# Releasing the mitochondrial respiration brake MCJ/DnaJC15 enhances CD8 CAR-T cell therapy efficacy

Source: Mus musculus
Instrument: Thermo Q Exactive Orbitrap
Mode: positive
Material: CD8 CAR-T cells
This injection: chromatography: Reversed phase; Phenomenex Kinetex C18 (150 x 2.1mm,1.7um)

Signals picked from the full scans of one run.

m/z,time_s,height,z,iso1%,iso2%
828.424,104,8.7e5,-,-,-
710.365,104,8.5e5,-,-,-
827.923,104,7.6e5,3,171,-
621.319,104,6.5e5,-,-,-
709.649,104,5.9e5,-,-,-
621.444,104,4.6e5,-,-,-
621.570,104,4.2e5,-,-,-
710.508,104,4.1e5,-,-,-
621.194,104,4.0e5,2,73,-
827.756,104,3.0e5,-,-,-
828.758,104,2.9e5,-,-,-
712.363,104,2.3e5,-,-,-
712.077,104,1.9e5,-,-,-
712.220,104,1.7e5,-,-,-
621.069,104,1.7e5,-,-,-
621.820,104,1.5e5,-,-,-
830.588,104,1.2e5,3,149,-
712.650,104,8.8e4,-,-,-
78.898,104,7.8e4,-,-,-
712.792,104,6.2e4,-,-,-
446.552,104,5.8e4,-,-,-
417.549,105,7.4e5,2,26,-
706.083,105,2.1e5,-,-,-
706.227,105,2.0e5,-,-,-
232.154,105,1.7e5,-,-,-
705.940,105,1.4e5,-,-,-
712.507,105,1.4e5,-,-,-
823.597,105,1.2e5,3,78,-
623.319,105,9.7e4,-,-,-
618.074,105,9.1e4,-,-,-
617.948,105,9.0e4,-,-,-
623.444,105,8.4e4,-,-,-
112.520,105,8.2e4,-,-,-
705.797,105,5.8e4,-,-,-
299.126,105,5.7e4,-,-,-
617.823,105,5.3e4,2,88,-
823.262,105,4.8e4,-,-,-
201.073,105,4.7e5,-,-,-
219.054,105,1.6e5,-,-,-
152.128,105,1.6e5,-,-,-
706.370,105,1.4e5,-,-,-
229.155,105,1.3e5,-,-,-
110.522,105,1.2e5,-,-,-
823.430,105,1.1e5,3,84,-
116.547,105,9.6e4,-,-,-
711.934,105,6.0e4,-,-,-
234.019,105,6.0e4,-,-,-
298.097,105,5.7e4,-,-,-
137.041,105,5.7e4,-,-,-
831.424,105,5.0e4,-,-,-
256.176,105,8.5e5,1,11,-
284.207,105,6.6e5,1,12,-
135.102,105,2.3e5,-,-,-
117.091,105,1.8e5,-,-,-
429.234,105,1.4e5,-,-,-
146.118,105,8.1e4,-,-,-
107.541,105,6.1e4,-,-,-
221.577,105,5.7e4,-,-,-
334.161,105,5.4e4,-,-,-
442.147,105,5.1e4,-,-,-
151.097,105,4.9e4,-,-,-
681.069,105,4.0e4,-,-,-
248.095,106,4.7e5,-,-,-
275.110,106,2.8e5,-,-,-
102.128,106,1.6e5,-,-,-
253.128,106,1.4e5,-,-,-
270.155,106,7.9e4,-,-,-
222.149,106,5.3e4,-,-,-
277.105,106,5.2e4,-,-,-
562.299,106,2.1e5,-,-,-
231.120,106,1.8e5,-,-,-
187.094,106,1.7e5,-,-,-
112.520,106,1.3e5,-,-,-
258.113,106,1.3e5,-,-,-
165.112,106,1.1e5,-,-,-
281.113,106,8.2e4,-,-,-
203.091,106,7.0e4,-,-,-
227.983,106,6.2e4,-,-,-
229.105,106,5.6e4,-,-,-
243.084,106,5.3e4,-,-,-
237.123,106,4.9e4,-,-,-
364.187,106,4.5e4,-,-,-
300.202,106,1.3e6,1,15,-
90.507,106,9.8e5,-,-,-
283.175,106,9.3e5,1,14,-
305.157,106,5.4e5,1,12,-
231.170,106,4.3e5,-,-,-
468.750,106,2.0e5,3,43,-
328.233,106,1.6e5,-,-,-
174.149,106,1.5e5,-,-,-
468.583,106,1.4e5,3,88,-
74.096,106,1.4e5,-,-,-
562.098,106,1.2e5,-,-,-
562.499,106,1.2e5,-,-,-
178.134,106,1.1e5,-,-,-
112.518,106,5.3e4,-,-,-
275.142,106,1.0e6,1,13,-
84.044,106,1.8e5,-,-,-
314.181,106,1.3e5,-,-,-
319.136,106,1.3e5,-,-,-
229.137,106,9.1e4,-,-,-
229.118,106,8.7e4,-,-,-
297.154,106,6.3e4,-,-,-
260.095,106,5.9e4,-,-,-
253.216,106,5.4e4,-,-,-
295.129,106,4.3e4,-,-,-
78.999,106,4.1e4,-,-,-
145.954,106,3.9e4,-,-,-
344.228,107,1.3e6,1,16,-
327.201,107,4.1e5,1,16,-
349.183,107,2.9e5,-,-,-
200.089,107,2.5e5,-,-,-
370.487,107,1.2e5,-,-,-
251.049,107,9.5e4,-,-,-
154.967,107,9.1e4,-,-,-
372.259,107,8.6e4,-,-,-
274.111,107,7.5e4,-,-,-
158.096,107,7.2e4,-,-,-
209.126,107,6.4e4,-,-,-
143.107,107,6.3e4,-,-,-
216.138,107,5.2e4,-,-,-
180.102,107,4.7e4,-,-,-
199.094,107,4.4e4,-,-,-
201.110,107,1.0e6,1,8,-
179.128,107,2.1e5,-,-,-
358.207,107,1.5e5,-,-,-
224.186,107,1.1e5,-,-,-
183.099,107,1.0e5,-,-,-
246.206,107,9.6e4,-,-,-
457.181,107,7.9e4,-,-,-
227.175,107,6.4e4,-,-,-
377.146,107,5.2e4,-,-,-
196.154,107,5.0e4,-,-,-
211.094,107,4.4e4,-,-,-
388.254,107,1.2e6,1,14,-
135.102,107,4.1e5,-,-,-
371.228,107,2.6e5,-,-,-
209.138,107,2.3e5,-,-,-
225.110,107,2.2e5,-,-,-
245.100,107,2.2e5,-,-,-
393.210,107,2.1e5,-,-,-
245.186,107,1.5e5,-,-,-
223.118,107,1.2e5,-,-,-
240.144,107,8.1e4,-,-,-
246.170,107,7.9e4,-,-,-
208.094,107,6.5e4,-,-,-
334.223,107,4.1e4,-,-,-
432.280,107,8.4e5,1,20,-
544.537,107,2.9e5,-,-,-
423.498,107,2.7e5,3,68,-
138.055,107,2.7e5,-,-,-
544.287,107,1.9e5,-,-,-
353.117,107,1.9e5,-,-,-
415.254,107,1.8e5,-,-,-
437.236,107,1.8e5,-,-,-
402.233,107,1.1e5,-,-,-
304.212,107,8.6e4,-,-,-
215.089,107,8.5e4,-,-,-
714.644,107,7.0e4,-,-,-
90.507,108,1.3e6,-,-,-
476.307,108,6.1e5,1,19,-
196.094,108,2.9e5,-,-,-
156.102,108,2.5e5,-,-,-
174.112,108,2.3e5,-,-,-
381.101,108,1.8e5,-,-,-
459.280,108,1.3e5,-,-,-
648.345,108,7.7e4,3,139,-
446.260,108,7.2e4,-,-,-
417.495,108,7.1e4,-,-,-
857.570,108,6.2e4,-,-,-
545.039,108,4.8e4,-,-,-
288.069,108,8.2e5,2,21,-
520.333,108,4.2e5,1,24,-
279.170,108,1.8e5,-,-,-
245.136,108,1.8e5,-,-,-
182.115,108,1.5e5,-,-,-
160.133,108,1.2e5,-,-,-
779.610,108,1.2e5,-,-,-
503.307,108,1.0e5,-,-,-
289.066,108,9.8e4,-,-,-
525.288,108,9.5e4,-,-,-
240.045,108,9.4e4,-,-,-
857.671,108,7.9e4,-,-,-
357.088,108,7.6e4,-,-,-
575.130,108,7.0e4,-,-,-
490.286,108,6.0e4,-,-,-
150.128,108,5.1e4,-,-,-
139.075,108,5.1e4,-,-,-
253.165,108,5.0e4,-,-,-
100.510,108,1.0e6,-,-,-
114.092,108,1.0e6,-,-,-
564.359,108,2.7e5,1,29,-
797.272,108,1.4e5,-,-,-
797.558,108,1.2e5,-,-,-
648.511,108,1.0e5,-,-,-
790.410,108,9.6e4,-,-,-
412.210,108,8.2e4,-,-,-
779.792,108,8.1e4,-,-,-
929.983,108,7.9e4,-,-,-
267.180,108,7.7e4,-,-,-
